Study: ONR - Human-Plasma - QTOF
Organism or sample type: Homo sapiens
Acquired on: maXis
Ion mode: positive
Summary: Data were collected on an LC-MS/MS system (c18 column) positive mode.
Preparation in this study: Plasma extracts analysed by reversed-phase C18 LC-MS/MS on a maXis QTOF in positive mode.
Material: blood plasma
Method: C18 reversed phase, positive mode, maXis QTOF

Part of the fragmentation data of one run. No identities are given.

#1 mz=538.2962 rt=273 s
144.078 5
219.079 5
331.223 5
535.111 4
536.293 6
538.296 100

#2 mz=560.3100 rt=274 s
133.084 3
144.075 2
199.019 2
217.032 2
234.050 2
329.210 2
387.214 5
557.288 2
558.307 2
560.309 100

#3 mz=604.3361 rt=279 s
89.058 9
133.086 4
177.112 4
275.037 3
601.324 5
602.243 3
602.332 3
604.337 100

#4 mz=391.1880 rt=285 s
130.064 21
132.044 18
157.077 13
158.060 48
175.085 22
202.050 9
219.076 40
311.176 10
329.184 8
389.252 100

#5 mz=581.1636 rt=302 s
133.084 2
509.209 2
545.195 9
547.186 7
548.185 4
558.029 2
578.332 2
581.167 100

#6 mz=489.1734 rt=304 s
136.921 92
154.933 42
172.944 27
327.163 29
345.174 35
363.185 26
407.120 88
425.131 74
443.140 100
444.147 25

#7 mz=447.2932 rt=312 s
261.112 7
447.295 100

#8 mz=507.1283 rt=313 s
171.100 2
261.120 1
471.155 10
472.160 2
473.149 6
507.128 100

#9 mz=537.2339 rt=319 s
136.920 2
199.022 7
343.223 3
359.255 100
360.260 18
361.236 13
362.240 2
377.272 3
535.286 15

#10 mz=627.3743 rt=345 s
395.982 4
415.319 8
415.987 4
456.312 5
540.014 3
542.012 13
560.022 4
623.033 4
624.034 100
625.035 17

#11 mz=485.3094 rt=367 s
483.292 13
485.309 100

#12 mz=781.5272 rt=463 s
343.221 4
344.225 2
345.236 2
485.228 2
781.528 100

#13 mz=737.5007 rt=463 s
343.221 1
345.236 1
421.269 1
737.504 100

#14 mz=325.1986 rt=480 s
186.221 64
247.240 9
249.115 9
325.199 100

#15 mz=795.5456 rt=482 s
343.217 1
795.545 100

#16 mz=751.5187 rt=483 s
751.420 1
751.518 100

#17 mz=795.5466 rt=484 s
793.483 3
795.547 100

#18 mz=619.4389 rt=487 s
331.954 11
393.970 19
413.976 12
415.972 12
455.989 21
475.992 21
477.988 34
540.005 100
558.016 29
619.439 98

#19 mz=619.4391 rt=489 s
331.955 10
393.970 20
413.978 15
415.973 13
455.988 17
475.993 21
477.989 34
540.007 100
558.017 34
619.440 26

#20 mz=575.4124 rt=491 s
123.117 4
353.232 11
529.316 4
572.033 4
573.373 8
575.413 100

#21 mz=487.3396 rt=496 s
140.069 8
263.046 34
319.109 59
320.111 10
367.248 4
375.172 100
376.176 24
377.180 5
431.239 9
485.321 11

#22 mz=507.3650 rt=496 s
227.125 23
339.251 100
340.254 20
375.177 6
376.173 5
453.213 20
454.219 5
505.292 5
505.345 17
507.365 32

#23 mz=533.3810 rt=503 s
319.230 6
337.239 6
343.222 9
361.231 25
373.272 6
497.317 11
517.386 7
531.265 27
531.366 100
533.384 48

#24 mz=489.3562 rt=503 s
95.087 6
135.118 9
153.128 10
217.080 8
263.047 16
319.110 21
375.171 25
376.173 6
487.340 13
489.356 100

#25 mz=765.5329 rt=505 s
509.322 2
511.336 2
531.296 4
765.535 100

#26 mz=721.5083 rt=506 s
721.398 2
721.507 100

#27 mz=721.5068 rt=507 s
603.373 2
721.509 100

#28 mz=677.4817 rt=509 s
181.085 2
350.760 2
353.263 3
677.480 100

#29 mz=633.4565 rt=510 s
295.123 3
311.298 3
630.440 3
631.457 13
633.456 100

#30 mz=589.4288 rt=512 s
519.254 6
551.329 8
553.351 7
555.371 6
558.024 7
587.374 8
587.441 5
587.547 13
589.426 100

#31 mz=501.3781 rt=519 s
93.071 3
95.085 3
107.083 4
121.100 6
183.120 3
189.128 2
357.284 3
359.286 3
499.332 6
501.374 100

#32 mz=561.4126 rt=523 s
310.313 5
337.238 7
361.229 7
523.338 4
545.423 5
558.388 4
559.331 7
559.397 43
559.513 4
561.412 100

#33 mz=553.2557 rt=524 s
239.162 4
361.235 19
373.228 5
419.183 8
420.203 3
515.326 4
550.632 15
551.357 4
551.632 11
553.256 100

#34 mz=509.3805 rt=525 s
133.100 5
281.249 5
321.241 4
339.251 69
340.255 12
427.342 5
428.347 4
507.297 7
507.363 9
509.379 100

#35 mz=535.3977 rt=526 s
295.223 4
339.251 100
340.254 24
362.235 4
373.275 4
499.345 7
500.347 3
533.323 5
533.375 10
535.394 37

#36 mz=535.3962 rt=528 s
147.121 2
163.148 3
219.137 3
283.186 9
339.251 100
340.254 19
391.359 4
533.324 3
533.381 10
535.399 24

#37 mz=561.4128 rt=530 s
310.307 3
337.235 7
361.232 4
525.351 3
543.396 5
558.371 4
559.398 21
559.511 3
561.410 100

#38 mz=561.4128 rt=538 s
281.172 1
301.211 2
302.214 2
337.234 3
339.251 2
543.402 3
544.407 1
558.383 1
559.405 6
561.413 100

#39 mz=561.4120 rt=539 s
247.169 3
281.176 3
283.189 15
284.191 3
339.250 17
340.254 3
525.310 4
559.130 5
559.405 17
561.412 100

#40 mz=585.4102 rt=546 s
269.148 3
287.163 2
305.164 3
361.232 100
362.236 15
363.240 3
558.010 7
565.378 3
583.395 5
585.410 14

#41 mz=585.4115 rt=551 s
287.158 6
288.163 2
305.168 4
339.253 3
361.233 100
362.235 16
363.237 3
567.404 3
583.551 5
585.414 11

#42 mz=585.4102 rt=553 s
287.160 41
288.162 8
305.170 32
306.174 7
361.233 100
362.235 17
558.018 5
567.404 8
568.416 6
585.408 15

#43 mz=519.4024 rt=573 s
219.135 7
237.146 8
239.161 100
240.165 16
303.229 15
304.234 3
321.239 12
503.412 2
517.386 20
519.401 22

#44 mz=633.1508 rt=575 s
223.063 2
225.058 3
281.052 3
287.007 3
301.060 3
355.069 5
356.068 4
357.071 8
358.068 2
633.149 100

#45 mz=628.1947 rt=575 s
223.063 51
266.998 23
281.050 26
285.010 29
299.062 33
341.015 14
355.069 100
356.070 33
359.028 20
371.102 15

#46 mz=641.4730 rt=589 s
184.887 7
283.258 8
311.298 11
325.211 18
359.222 5
361.232 100
362.237 28
639.414 11
639.454 15
641.472 62

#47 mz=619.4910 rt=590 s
339.251 40
393.971 24
413.975 13
415.972 13
455.987 21
475.993 22
477.990 39
540.006 100
558.017 33
619.491 45

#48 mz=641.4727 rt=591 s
283.264 8
311.296 4
325.208 5
344.220 3
359.223 4
361.233 100
362.235 20
638.600 3
639.463 8
641.473 50

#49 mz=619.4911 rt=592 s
339.250 26
393.972 22
413.976 15
415.973 13
455.988 20
475.994 23
477.990 37
540.006 100
558.016 31
619.490 30

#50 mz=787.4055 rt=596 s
80.948 6
339.249 17
342.777 7
400.729 6
619.492 100
620.497 35
621.494 13
622.496 5

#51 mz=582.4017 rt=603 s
80.947 8
251.125 4
284.814 6
443.313 4
558.013 14
579.665 5
582.401 100

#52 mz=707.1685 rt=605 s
223.062 3
299.062 2
301.060 3
355.071 5
356.070 6
357.069 7
358.067 2
430.091 2
431.088 3
707.169 100

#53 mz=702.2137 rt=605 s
223.063 48
281.051 28
285.010 25
299.062 35
355.070 100
356.071 37
357.067 21
359.030 37
371.102 27
429.086 33

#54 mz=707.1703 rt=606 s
223.064 5
281.049 3
286.010 3
299.061 4
355.072 8
356.070 4
357.066 6
358.065 2
373.099 2
707.168 100

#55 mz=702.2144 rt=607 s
149.045 23
223.064 63
285.009 32
299.062 34
341.017 31
355.070 100
356.074 28
357.070 24
359.027 28
371.102 23

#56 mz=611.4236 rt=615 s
80.946 6
162.909 4
184.889 6
255.234 4
283.272 5
284.815 4
356.070 4
609.352 4
611.424 100

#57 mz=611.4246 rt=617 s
184.889 6
283.259 5
284.813 5
355.070 5
609.332 9
611.423 100

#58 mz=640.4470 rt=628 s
80.948 8
138.903 6
184.889 7
283.265 9
311.302 6
400.055 5
638.616 11
640.446 100

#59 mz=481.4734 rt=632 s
198.187 16
225.231 12
226.218 96
227.221 14
243.244 15
281.295 10
282.279 100
283.283 12
299.307 13
310.312 17

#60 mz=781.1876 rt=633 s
223.064 5
299.061 5
355.068 11
356.071 6
357.067 8
358.072 6
359.028 5
360.026 4
373.099 5
781.186 100

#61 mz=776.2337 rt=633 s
223.063 29
281.049 26
299.061 32
341.018 20
355.070 100
356.069 37
357.068 25
359.030 23
371.099 30
429.089 20

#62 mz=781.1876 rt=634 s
223.063 6
225.058 4
283.049 4
299.063 4
341.018 4
355.070 11
356.072 9
357.068 8
373.105 4
781.187 100

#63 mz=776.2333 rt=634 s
223.065 35
281.052 32
299.062 47
341.018 21
355.069 100
356.070 45
357.069 21
359.030 41
371.100 32
429.089 30

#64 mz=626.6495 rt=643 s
190.903 4
477.994 4
540.005 4
541.008 19
542.009 7
559.020 4
622.026 4
623.032 100
624.033 69
625.035 9

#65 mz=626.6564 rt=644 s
190.901 6
394.976 4
477.998 4
478.991 5
541.009 14
542.012 5
559.021 6
623.032 100
624.034 61
625.037 10

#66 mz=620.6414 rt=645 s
331.954 12
393.970 18
413.979 11
415.972 11
455.987 16
475.995 20
477.990 37
540.006 100
541.007 9
558.018 31

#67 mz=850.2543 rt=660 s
223.063 18
281.052 17
299.064 19
355.070 100
356.070 30
357.067 24
359.028 25
371.100 35
372.100 13
429.092 22

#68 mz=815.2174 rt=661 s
149.045 25
221.083 18
239.096 22
281.051 30
285.010 19
299.061 38
355.070 100
356.069 35
359.030 21
415.036 17

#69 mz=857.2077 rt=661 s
190.904 6
223.066 4
281.059 5
301.061 5
355.074 6
356.070 8
357.068 15
358.074 8
855.207 100
857.205 90

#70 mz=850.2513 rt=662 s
223.063 25
281.052 21
299.063 26
341.018 20
355.069 100
356.069 41
357.069 21
359.027 30
371.101 37
429.090 20

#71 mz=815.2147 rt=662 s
221.085 46
239.095 24
281.050 43
285.010 26
299.061 43
355.069 100
356.072 43
357.066 17
359.030 25
415.033 18

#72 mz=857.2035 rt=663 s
355.071 9
356.070 7
357.066 19
358.068 8
371.104 6
373.101 9
431.089 6
432.090 7
855.211 100
857.203 68

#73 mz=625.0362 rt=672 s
393.970 2
455.987 2
475.994 2
477.989 4
540.006 12
558.016 4
622.029 100
623.032 19

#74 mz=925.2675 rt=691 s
223.063 17
299.062 30
341.017 23
355.070 100
356.071 46
357.067 20
359.027 28
371.100 39
429.088 38
445.119 16

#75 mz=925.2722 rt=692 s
223.063 24
281.050 16
299.062 23
355.070 100
356.072 41
357.066 20
359.028 25
371.102 36
429.089 35
431.087 17

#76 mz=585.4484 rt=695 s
80.948 8
190.902 5
558.013 12
583.321 4
585.450 100

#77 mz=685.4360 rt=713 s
685.436 100

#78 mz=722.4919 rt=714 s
495.266 11
496.269 3
551.328 13
552.329 4
607.392 11
608.394 5
663.452 7
664.457 3
685.436 100
686.440 24

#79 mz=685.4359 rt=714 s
685.436 100

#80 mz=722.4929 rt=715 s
495.266 11
496.269 4
551.329 12
552.333 4
607.392 10
608.395 4
663.453 6
664.458 3
685.436 100
686.438 25

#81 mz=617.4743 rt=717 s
393.970 9
455.988 8
475.993 6
477.989 12
540.004 35
558.014 9
559.517 100
560.524 35
561.521 6
615.580 25

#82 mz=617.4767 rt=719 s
393.972 7
455.988 9
475.993 13
477.992 16
540.007 46
558.016 15
559.518 100
560.521 36
561.523 10
615.580 32

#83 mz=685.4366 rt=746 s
123.042 3
135.002 4
158.964 6
181.087 4
190.899 4
216.923 3
683.451 5
685.438 100

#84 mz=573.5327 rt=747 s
123.043 5
132.989 4
513.390 4
571.414 8
573.532 100

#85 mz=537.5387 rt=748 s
158.962 6
184.888 7
209.080 5
281.294 16
282.281 100
283.283 22
299.306 23
311.297 5
365.171 5
535.323 7

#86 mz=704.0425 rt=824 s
602.027 13
622.030 8
644.013 100
645.015 11

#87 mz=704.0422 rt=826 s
602.021 14
622.021 5
644.010 100
645.019 22

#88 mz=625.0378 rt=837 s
393.970 3
455.988 2
475.993 2
477.990 4
540.005 11
558.017 4
622.028 100
623.031 19

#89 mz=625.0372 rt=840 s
393.971 3
455.988 2
475.994 3
477.990 5
540.006 12
558.018 4
622.029 100
623.032 19
